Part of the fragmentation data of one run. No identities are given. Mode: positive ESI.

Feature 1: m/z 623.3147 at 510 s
(451.166,396) | (490.203,999) | (518.205,459) | (529.241,490) | (530.203,453) | (545.222,912) | (546.217,798) | (573.217,647) | (605.241,427) | (621.373,522)

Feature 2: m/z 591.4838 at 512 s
(240.185,400) | (249.150,400) | (279.194,745) | (288.924,400) | (337.306,409) | (341.139,445) | (496.581,454) | (572.841,409) | (588.418,608) | (589.406,999)

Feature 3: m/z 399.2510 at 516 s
(117.076,862) | (151.092,793) | (200.110,827) | (220.058,999) | (244.078,862) | (295.209,775) | (349.181,844) | (356.128,775) | (364.362,775) | (396.921,862)

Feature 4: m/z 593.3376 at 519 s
(447.226,103) | (460.228,208) | (461.235,276) | (492.244,123) | (505.222,218) | (533.255,999) | (534.255,366) | (561.240,114) | (591.263,196) | (591.429,99)

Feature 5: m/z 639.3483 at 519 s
(479.246,392) | (480.249,243) | (493.260,360) | (523.231,406) | (537.248,575) | (538.253,209) | (551.268,584) | (552.273,999) | (553.278,593) | (579.262,247)

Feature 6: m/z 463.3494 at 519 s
(158.963,902) | (172.116,999) | (199.059,807) | (297.083,749) | (326.798,960) | (344.213,787) | (353.254,749) | (363.220,730) | (366.832,768) | (386.305,787)

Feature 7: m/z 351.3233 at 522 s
(113.103,267) | (124.109,256) | (160.140,372) | (230.231,290) | (259.765,273) | (268.180,256) | (312.205,308) | (333.275,476) | (348.304,285) | (349.186,999)

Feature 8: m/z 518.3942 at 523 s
(111.045,369) | (265.278,338) | (275.130,338) | (291.148,338) | (356.196,361) | (473.842,446) | (477.196,384) | (515.356,999) | (515.398,745) | (516.360,630)

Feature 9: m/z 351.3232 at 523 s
(133.101,646) | (135.050,646) | (155.088,681) | (241.235,623) | (252.029,752) | (294.092,681) | (294.297,599) | (333.274,870) | (349.047,564) | (349.180,999)

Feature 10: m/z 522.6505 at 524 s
(156.887,809) | (159.078,999) | (184.889,792) | (201.116,706) | (360.887,740) | (418.720,706) | (431.294,792) | (475.198,912) | (506.501,723) | (506.537,706)

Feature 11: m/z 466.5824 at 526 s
(144.077,926) | (158.973,890) | (210.121,926) | (235.762,818) | (268.297,818) | (353.261,908) | (424.862,836) | (433.367,818) | (437.261,854) | (463.776,999)

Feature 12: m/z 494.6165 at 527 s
(190.241,626) | (220.933,711) | (226.948,593) | (269.292,880) | (288.924,948) | (293.925,677) | (294.956,999) | (329.967,745) | (471.189,728) | (492.262,948)

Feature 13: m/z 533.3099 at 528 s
(471.271,189) | (486.203,157) | (490.250,197) | (491.242,182) | (500.218,290) | (502.226,155) | (505.257,153) | (515.243,999) | (516.241,546) | (517.250,249)

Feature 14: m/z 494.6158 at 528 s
(158.963,784) | (183.112,784) | (203.914,769) | (205.976,692) | (226.950,861) | (242.284,999) | (268.304,723) | (436.779,861) | (458.408,769) | (492.264,814)

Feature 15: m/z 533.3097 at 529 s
(133.069,243) | (459.244,243) | (498.245,259) | (500.220,390) | (501.217,271) | (506.256,267) | (515.247,999) | (516.242,851) | (517.252,263) | (531.685,259)

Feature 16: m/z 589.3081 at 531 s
(109.065,599) | (223.139,511) | (251.183,588) | (292.201,555) | (475.332,611) | (485.230,999) | (485.345,622) | (487.250,544) | (503.243,566) | (513.228,722)

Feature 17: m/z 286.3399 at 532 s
(91.055,321) | (124.993,291) | (167.824,339) | (188.997,363) | (198.228,339) | (220.932,660) | (267.187,309) | (268.304,527) | (284.294,999) | (284.323,339)

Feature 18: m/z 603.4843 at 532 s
(155.073,341) | (223.148,442) | (269.109,333) | (279.194,480) | (295.171,349) | (347.220,999) | (348.219,457) | (349.225,403) | (546.991,403) | (547.675,372)

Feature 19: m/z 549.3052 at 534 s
(314.861,187) | (406.220,212) | (421.227,231) | (461.193,362) | (462.222,231) | (476.218,999) | (477.222,514) | (503.243,396) | (523.256,231) | (528.995,184)

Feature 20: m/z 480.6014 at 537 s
(135.052,999) | (175.078,721) | (226.954,962) | (254.178,999) | (256.296,924) | (371.767,703) | (379.171,740) | (390.240,814) | (411.349,666) | (478.335,703)

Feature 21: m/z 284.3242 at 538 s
(67.939,925) | (102.090,758) | (130.123,980) | (155.105,851) | (158.933,758) | (170.987,758) | (218.070,925) | (229.166,943) | (261.229,943) | (274.151,999)

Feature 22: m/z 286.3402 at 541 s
(68.986,51) | (106.085,52) | (141.137,50) | (152.996,52) | (220.938,50) | (230.814,51) | (242.213,57) | (254.941,53) | (265.216,51) | (284.295,999)

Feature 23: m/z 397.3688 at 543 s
(64.904,925) | (135.057,703) | (172.126,666) | (187.008,925) | (214.147,740) | (299.020,851) | (332.227,925) | (357.143,833) | (357.244,777) | (379.234,999)

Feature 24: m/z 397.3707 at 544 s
(132.986,999) | (186.060,936) | (272.249,957) | (330.901,957) | (331.220,978) | (350.193,957) | (353.261,978) | (353.680,957) | (375.141,978) | (395.265,936)

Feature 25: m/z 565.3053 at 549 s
(158.965,424) | (362.928,626) | (420.231,511) | (492.217,428) | (493.258,663) | (503.240,649) | (505.231,488) | (521.249,999) | (522.258,557) | (537.249,414)

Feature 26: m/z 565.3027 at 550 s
(158.963,348) | (226.951,758) | (362.930,834) | (430.911,548) | (452.223,419) | (493.255,410) | (503.242,727) | (505.264,374) | (521.258,999) | (537.248,357)

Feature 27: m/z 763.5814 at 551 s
(158.967,530) | (226.953,999) | (273.173,506) | (291.909,554) | (449.265,566) | (470.267,566) | (503.259,578) | (522.600,963) | (698.621,554) | (720.064,578)

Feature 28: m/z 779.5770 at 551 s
(185.043,543) | (226.951,999) | (301.088,638) | (373.112,945) | (395.237,475) | (469.278,747) | (542.305,591) | (551.292,469) | (555.305,543) | (734.392,469)

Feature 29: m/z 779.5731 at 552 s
(301.089,965) | (373.112,495) | (385.179,844) | (430.898,399) | (469.276,999) | (541.301,605) | (543.274,483) | (693.421,453) | (761.479,714) | (777.468,483)

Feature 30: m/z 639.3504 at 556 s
(421.243,390) | (422.239,372) | (451.208,395) | (503.245,794) | (507.271,748) | (508.288,346) | (535.273,999) | (552.275,759) | (553.278,399) | (579.260,462)

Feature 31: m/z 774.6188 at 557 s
(285.234,292) | (333.206,200) | (469.279,826) | (541.295,166) | (653.387,859) | (654.397,196) | (693.418,737) | (733.451,999) | (734.458,162) | (761.474,247)

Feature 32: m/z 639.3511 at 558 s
(285.240,402) | (452.215,428) | (466.241,410) | (507.272,685) | (535.270,999) | (536.271,423) | (551.270,428) | (552.274,960) | (553.271,467) | (579.250,637)

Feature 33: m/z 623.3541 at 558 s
(477.228,227) | (504.250,190) | (535.272,274) | (545.256,999) | (546.261,377) | (549.248,280) | (564.267,237) | (573.248,496) | (574.258,245) | (605.276,398)

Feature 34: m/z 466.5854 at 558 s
(139.076,814) | (149.131,851) | (158.972,981) | (353.282,888) | (357.175,851) | (378.256,999) | (402.669,740) | (425.189,907) | (436.266,777) | (463.277,814)

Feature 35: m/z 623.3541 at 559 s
(422.251,370) | (477.232,487) | (503.239,431) | (535.270,532) | (545.256,999) | (547.266,359) | (564.272,620) | (573.250,491) | (591.256,403) | (605.273,600)

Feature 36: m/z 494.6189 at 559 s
(177.108,443) | (226.953,999) | (242.285,504) | (259.741,453) | (268.300,525) | (270.319,947) | (288.925,937) | (490.707,556) | (491.382,463) | (492.275,412)

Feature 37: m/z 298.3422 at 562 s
(111.115,84) | (211.221,77) | (236.124,111) | (238.258,122) | (240.224,80) | (243.899,97) | (244.213,93) | (256.263,999) | (257.266,297) | (283.181,95)

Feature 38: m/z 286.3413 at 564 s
(111.121,186) | (113.886,211) | (144.097,240) | (175.979,211) | (187.091,220) | (207.208,201) | (225.077,264) | (243.235,206) | (268.298,358) | (284.294,999)

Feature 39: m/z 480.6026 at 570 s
(256.298,641) | (258.306,597) | (270.311,641) | (277.896,745) | (376.046,611) | (423.239,611) | (424.214,597) | (441.344,775) | (464.533,597) | (478.226,999)

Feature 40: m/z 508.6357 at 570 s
(158.968,832) | (165.100,541) | (192.101,694) | (226.949,708) | (260.891,777) | (357.232,555) | (389.851,638) | (427.330,597) | (506.266,999) | (506.379,638)

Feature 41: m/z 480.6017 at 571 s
(195.091,338) | (241.107,368) | (268.296,338) | (383.320,391) | (387.966,323) | (411.247,338) | (439.136,428) | (441.196,421) | (478.229,999) | (478.466,436)

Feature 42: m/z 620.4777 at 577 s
(174.039,914) | (200.948,745) | (226.951,830) | (263.119,914) | (357.152,779) | (546.252,914) | (552.881,796) | (584.378,745) | (617.420,965) | (617.931,999)

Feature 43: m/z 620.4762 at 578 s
(226.952,697) | (434.329,603) | (482.846,462) | (488.913,433) | (511.282,490) | (522.589,603) | (617.378,782) | (617.443,839) | (617.929,924) | (618.466,999)

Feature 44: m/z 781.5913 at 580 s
(226.951,387) | (301.087,326) | (469.276,532) | (541.296,395) | (651.409,314) | (652.415,392) | (693.419,999) | (694.418,456) | (763.493,467) | (779.498,676)

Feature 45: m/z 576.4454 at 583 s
(123.115,616) | (226.951,999) | (232.135,555) | (351.261,817) | (509.117,626) | (566.395,817) | (573.450,636) | (573.909,676) | (574.133,535) | (574.418,575)

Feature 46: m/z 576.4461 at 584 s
(263.135,383) | (295.232,623) | (306.891,465) | (548.348,397) | (565.389,575) | (573.378,410) | (573.910,424) | (574.404,999) | (574.492,513) | (574.904,643)

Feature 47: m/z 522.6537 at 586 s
(252.876,736) | (270.319,790) | (271.317,472) | (311.169,490) | (388.845,490) | (458.323,436) | (511.609,509) | (519.322,436) | (520.259,599) | (520.586,999)

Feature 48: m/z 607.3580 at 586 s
(460.229,641) | (461.229,394) | (462.241,477) | (506.243,261) | (547.273,999) | (548.268,609) | (575.266,335) | (576.401,440) | (587.010,234) | (605.435,280)

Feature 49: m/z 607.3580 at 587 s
(216.922,331) | (226.950,313) | (301.170,325) | (405.978,294) | (438.067,337) | (460.225,742) | (461.240,503) | (547.271,815) | (548.270,999) | (605.426,662)

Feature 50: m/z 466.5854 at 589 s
(245.284,845) | (256.957,788) | (280.205,903) | (285.130,884) | (330.902,941) | (352.137,980) | (375.659,999) | (427.345,922) | (430.923,788) | (431.824,788)

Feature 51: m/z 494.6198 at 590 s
(226.950,999) | (242.280,722) | (270.219,367) | (285.183,393) | (288.918,748) | (362.924,380) | (444.948,419) | (491.928,393) | (492.256,458) | (492.558,503)

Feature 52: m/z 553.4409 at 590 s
(282.309,418) | (286.314,463) | (292.223,527) | (310.257,454) | (314.241,472) | (324.770,509) | (359.762,572) | (495.336,527) | (550.231,427) | (551.625,999)

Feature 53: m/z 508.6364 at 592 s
(166.093,877) | (185.075,622) | (226.946,655) | (232.133,644) | (270.310,799) | (329.238,877) | (373.209,611) | (437.399,988) | (438.406,766) | (505.814,999)

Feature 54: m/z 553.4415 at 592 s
(140.072,676) | (163.076,788) | (203.192,676) | (214.155,704) | (511.149,676) | (542.392,718) | (546.514,746) | (550.625,999) | (551.639,746) | (551.858,760)

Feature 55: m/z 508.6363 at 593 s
(133.084,884) | (216.227,509) | (256.304,682) | (352.399,413) | (353.364,432) | (391.179,548) | (474.306,413) | (499.358,413) | (499.856,500) | (506.264,999)

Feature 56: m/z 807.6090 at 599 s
(226.950,693) | (362.920,760) | (373.107,634) | (430.918,537) | (583.350,634) | (625.381,537) | (639.370,783) | (640.403,716) | (761.473,947) | (805.507,999)

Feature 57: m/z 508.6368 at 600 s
(95.983,359) | (164.112,331) | (226.953,535) | (256.296,485) | (270.282,338) | (290.929,331) | (442.163,359) | (444.140,338) | (506.262,999) | (506.572,732)

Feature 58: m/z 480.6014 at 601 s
(207.189,844) | (228.208,844) | (228.266,982) | (243.297,879) | (256.302,775) | (263.139,741) | (421.133,999) | (422.228,775) | (466.749,982) | (475.088,827)

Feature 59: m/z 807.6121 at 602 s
(226.951,286) | (373.113,432) | (497.306,999) | (556.319,330) | (569.328,697) | (625.386,296) | (640.412,367) | (672.402,321) | (721.452,312) | (789.511,713)

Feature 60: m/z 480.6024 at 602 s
(213.160,775) | (254.289,689) | (256.295,965) | (277.139,655) | (371.147,672) | (374.161,689) | (381.149,758) | (477.363,758) | (478.233,999) | (478.333,827)

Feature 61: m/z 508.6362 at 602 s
(109.104,687) | (133.089,999) | (301.180,734) | (306.930,734) | (402.138,749) | (482.971,734) | (505.334,702) | (506.262,765) | (506.310,687) | (506.566,718)

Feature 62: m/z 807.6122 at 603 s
(371.164,268) | (497.304,834) | (569.330,999) | (570.331,272) | (583.339,286) | (679.432,329) | (680.440,548) | (681.447,326) | (721.448,331) | (789.507,314)

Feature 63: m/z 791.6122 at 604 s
(127.041,689) | (176.103,756) | (184.071,972) | (259.205,675) | (430.930,702) | (499.310,797) | (523.614,904) | (536.291,783) | (660.799,999) | (731.038,756)

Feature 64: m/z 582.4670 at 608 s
(158.959,964) | (192.177,894) | (260.235,772) | (279.203,964) | (313.198,859) | (371.172,772) | (448.103,894) | (452.397,789) | (555.688,999) | (562.436,929)

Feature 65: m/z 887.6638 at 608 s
(226.950,258) | (413.263,217) | (414.274,119) | (415.284,145) | (494.568,999) | (495.297,845) | (495.566,502) | (496.301,163) | (575.255,134) | (885.587,125)

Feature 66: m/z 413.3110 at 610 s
(109.105,381) | (110.107,374) | (147.116,358) | (197.080,358) | (301.147,572) | (302.141,351) | (369.234,351) | (410.275,404) | (410.469,999) | (411.468,518)

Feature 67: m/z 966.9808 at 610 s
(226.952,53) | (354.884,31) | (362.918,46) | (481.270,31) | (494.565,999) | (495.301,210) | (495.367,39) | (495.569,317) | (496.576,43) | (497.304,43)

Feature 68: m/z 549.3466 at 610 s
(433.201,917) | (435.248,401) | (436.266,367) | (447.214,999) | (461.229,856) | (462.232,394) | (520.249,571) | (521.291,516) | (522.290,476) | (546.357,557)

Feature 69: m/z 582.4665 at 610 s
(158.960,799) | (209.115,515) | (226.949,831) | (330.236,610) | (430.912,568) | (451.372,536) | (517.363,515) | (571.423,662) | (571.908,536) | (580.350,999)

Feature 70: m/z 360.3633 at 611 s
(77.940,395) | (90.982,298) | (140.853,343) | (158.965,999) | (165.151,395) | (226.952,760) | (291.167,350) | (296.190,276) | (358.124,283) | (358.372,313)

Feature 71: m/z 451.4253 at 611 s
(178.983,722) | (259.030,722) | (276.958,999) | (286.318,740) | (402.354,814) | (413.265,740) | (415.463,703) | (427.231,814) | (434.468,943) | (449.234,740)

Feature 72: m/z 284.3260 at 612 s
(135.956,704) | (145.832,819) | (147.092,999) | (230.874,753) | (231.115,819) | (234.895,852) | (246.155,704) | (263.142,852) | (266.279,704) | (282.272,803)

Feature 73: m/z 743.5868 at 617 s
(200.950,820) | (378.902,705) | (489.343,820) | (492.881,692) | (494.565,999) | (563.464,641) | (708.518,615) | (726.444,730) | (740.460,897) | (741.420,653)

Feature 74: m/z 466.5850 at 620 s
(107.956,672) | (168.885,861) | (197.972,637) | (214.252,999) | (226.974,913) | (338.742,637) | (346.155,723) | (362.926,655) | (463.276,741) | (463.777,947)

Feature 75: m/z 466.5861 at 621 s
(129.985,771) | (242.284,806) | (329.243,736) | (345.892,999) | (354.813,788) | (427.280,788) | (461.808,754) | (463.486,894) | (463.825,754) | (464.274,771)

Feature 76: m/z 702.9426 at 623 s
(158.965,228) | (226.846,115) | (226.951,596) | (362.928,370) | (430.913,999) | (494.559,269) | (495.571,146) | (498.902,534) | (566.885,220) | (701.402,127)

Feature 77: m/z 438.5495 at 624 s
(141.076,519) | (185.891,450) | (242.284,450) | (300.981,519) | (350.227,519) | (371.167,999) | (391.043,769) | (396.156,439) | (406.212,439) | (436.429,530)

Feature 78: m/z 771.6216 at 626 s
(134.025,159) | (158.966,280) | (171.096,128) | (226.953,999) | (362.925,295) | (430.912,362) | (498.904,375) | (566.894,175) | (634.873,344) | (769.521,177)

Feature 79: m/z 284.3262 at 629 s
(123.080,999) | (197.128,678) | (205.194,660) | (216.916,642) | (219.096,732) | (230.040,749) | (247.243,785) | (261.183,696) | (266.296,642)

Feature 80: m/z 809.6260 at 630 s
(226.950,628) | (301.087,665) | (385.186,401) | (497.307,616) | (569.324,423) | (639.397,368) | (721.449,999) | (722.460,401) | (792.539,494) | (807.534,951)

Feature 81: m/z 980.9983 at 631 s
(106.953,62) | (226.952,170) | (362.939,55) | (398.427,53) | (430.930,56) | (494.564,999) | (495.565,256) | (496.568,64) | (497.566,55) | (511.069,55)

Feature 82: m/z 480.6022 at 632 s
(165.084,671) | (229.277,689) | (241.284,844) | (258.290,879) | (343.879,723) | (345.863,655) | (352.818,637) | (446.286,758) | (478.233,999) | (478.507,655)

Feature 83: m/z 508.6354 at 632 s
(158.973,508) | (185.896,366) | (239.091,366) | (317.904,500) | (348.091,375) | (371.167,508) | (402.377,416) | (428.874,425) | (465.387,383) | (506.264,999)

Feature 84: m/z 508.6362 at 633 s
(104.995,548) | (226.949,999) | (256.263,705) | (270.311,509) | (271.310,509) | (306.940,539) | (439.148,666) | (442.308,489) | (506.257,577) | (506.561,676)

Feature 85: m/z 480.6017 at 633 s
(103.941,706) | (228.273,619) | (229.261,554) | (257.264,543) | (300.014,565) | (420.383,521) | (441.293,597) | (473.748,586) | (478.227,999) | (478.794,586)

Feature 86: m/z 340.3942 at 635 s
(205.202,216) | (264.130,257) | (264.810,333) | (268.263,257) | (338.338,999)

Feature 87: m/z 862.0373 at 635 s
(226.950,128) | (306.898,77) | (388.858,77) | (522.595,999) | (523.598,387) | (524.601,178) | (525.617,63) | (793.545,118) | (797.778,88) | (859.545,74)

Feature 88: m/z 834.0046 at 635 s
(158.967,50) | (169.006,42) | (226.952,179) | (362.920,97) | (371.180,43) | (430.918,47) | (494.564,999) | (495.566,397) | (496.579,62) | (566.896,47)

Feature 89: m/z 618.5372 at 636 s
(158.966,778) | (359.179,624) | (419.354,509) | (434.920,500) | (582.420,480) | (582.851,490) | (615.447,999) | (615.889,490) | (616.467,528) | (616.550,500)

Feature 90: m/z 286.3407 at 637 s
(75.884,52) | (113.054,58) | (114.135,51) | (150.930,52) | (184.210,45) | (216.916,50) | (230.851,55) | (236.128,45) | (276.967,49) | (284.294,999)

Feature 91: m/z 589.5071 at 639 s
(226.952,653) | (301.174,421) | (313.275,518) | (388.843,503) | (456.843,443) | (494.568,608) | (586.576,563) | (587.408,999) | (587.553,473) | (587.597,428)

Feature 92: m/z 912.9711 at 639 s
(226.951,210) | (494.566,999) | (495.569,444) | (496.569,147) | (502.879,98) | (522.594,209) | (523.601,107) | (524.611,107) | (745.477,138) | (776.447,76)

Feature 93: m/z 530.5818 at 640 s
(163.063,135) | (215.194,122) | (226.952,999) | (227.959,124) | (294.932,220) | (362.927,146) | (430.963,115) | (459.137,118) | (474.412,109) | (527.327,109)

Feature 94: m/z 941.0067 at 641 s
(226.952,240) | (362.925,100) | (389.129,71) | (438.504,216) | (498.897,155) | (522.597,999) | (523.309,75) | (523.601,531) | (524.605,78) | (772.770,71)

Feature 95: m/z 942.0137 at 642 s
(110.962,67) | (200.958,78) | (226.952,255) | (422.830,67) | (425.145,69) | (430.917,91) | (498.906,108) | (522.599,999) | (523.600,258) | (524.606,103)

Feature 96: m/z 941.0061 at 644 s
(200.948,67) | (226.951,339) | (362.923,144) | (430.907,86) | (498.902,96) | (522.597,999) | (523.600,458) | (524.605,79) | (874.318,77) | (896.636,65)

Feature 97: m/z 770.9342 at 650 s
(158.963,311) | (226.951,999) | (244.938,123) | (362.929,190) | (430.913,541) | (498.899,337) | (566.885,190) | (634.879,136) | (702.872,119) | (767.812,119)

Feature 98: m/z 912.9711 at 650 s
(101.980,96) | (200.943,100) | (226.952,265) | (479.242,94) | (494.564,999) | (495.565,479) | (507.865,100) | (522.595,305) | (810.705,108) | (909.657,122)

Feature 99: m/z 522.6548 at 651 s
(270.315,999) | (520.577,684)

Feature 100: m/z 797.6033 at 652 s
(226.951,999) | (362.926,500) | (430.917,866) | (431.929,441) | (498.315,608) | (519.295,982) | (592.811,724) | (755.409,441) | (794.569,683) | (795.549,500)

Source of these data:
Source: Cyanobacteria
Mass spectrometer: maXis
Preparation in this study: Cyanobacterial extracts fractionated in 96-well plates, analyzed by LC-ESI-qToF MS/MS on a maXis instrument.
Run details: method: LC-ESI-qToF MS/MS, maXis
Title: Cyanobacteria
Accession: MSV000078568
